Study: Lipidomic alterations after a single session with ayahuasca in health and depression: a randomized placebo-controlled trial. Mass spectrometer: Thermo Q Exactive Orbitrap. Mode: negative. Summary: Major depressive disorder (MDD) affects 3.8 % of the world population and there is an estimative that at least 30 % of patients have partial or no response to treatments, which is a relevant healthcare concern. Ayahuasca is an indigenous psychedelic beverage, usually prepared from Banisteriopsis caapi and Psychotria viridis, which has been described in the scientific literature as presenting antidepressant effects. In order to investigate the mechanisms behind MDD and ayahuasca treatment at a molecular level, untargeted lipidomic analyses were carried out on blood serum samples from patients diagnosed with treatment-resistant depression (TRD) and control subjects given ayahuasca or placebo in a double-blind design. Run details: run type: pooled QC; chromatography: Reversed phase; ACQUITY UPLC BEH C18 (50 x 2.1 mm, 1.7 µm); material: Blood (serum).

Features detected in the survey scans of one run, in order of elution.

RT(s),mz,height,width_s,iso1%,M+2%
268,229.1442,7.3e4,20,-,-
268,146.9185,7.3e4,28,-,-
268,125.9001,1.1e5,12,-,-
269,217.0864,1.1e5,11,-,-
269,410.1622,9.1e4,26,-,-
270,215.1652,8.3e4,7,-,-
270,343.0368,7.1e4,19,-,-
271,130.9922,1.9e5,90,-,-
271,271.1188,7.4e4,28,-,-
271,396.8763,7.7e4,4,-,-
272,131.0614,7.1e4,15,-,-
273,314.8733,7.4e4,26,-,-
273,141.0624,1.2e5,7,-,-
273,389.0763,7.5e4,16,-,-
274,217.0895,1.2e5,32,-,-
274,381.3372,7.6e4,11,-,-
275,141.0112,3.0e5,56,-,-
275,146.9598,1.6e5,31,-,-
275,319.0337,8.7e4,42,-,-
275,285.2072,7.4e4,18,-,-
275,172.9501,7.1e4,6,-,-
276,817.5789,1.3e5,21,-,-
276,125.0431,1.0e5,51,-,-
276,470.8851,7.2e4,6,-,-
277,140.9717,1.4e5,26,-,-
277,355.0106,1.1e5,31,-,-
277,403.1969,8.1e4,12,-,-
277,365.2661,7.3e4,6,-,-
277,230.9346,7.2e4,7,-,-
278,245.1030,8.8e4,34,-,-
278,146.9180,7.8e4,21,-,-
278,415.2335,7.5e4,14,-,-
278,163.0764,7.5e4,23,-,-
278,376.8913,7.2e4,12,-,-
279,143.0219,2.6e5,4,-,-
279,396.1460,1.1e5,14,-,-
279,457.9980,8.1e4,17,-,-
279,334.9926,7.9e4,7,-,-
279,428.9148,7.9e4,9,-,-
279,329.1605,7.8e4,44,-,-
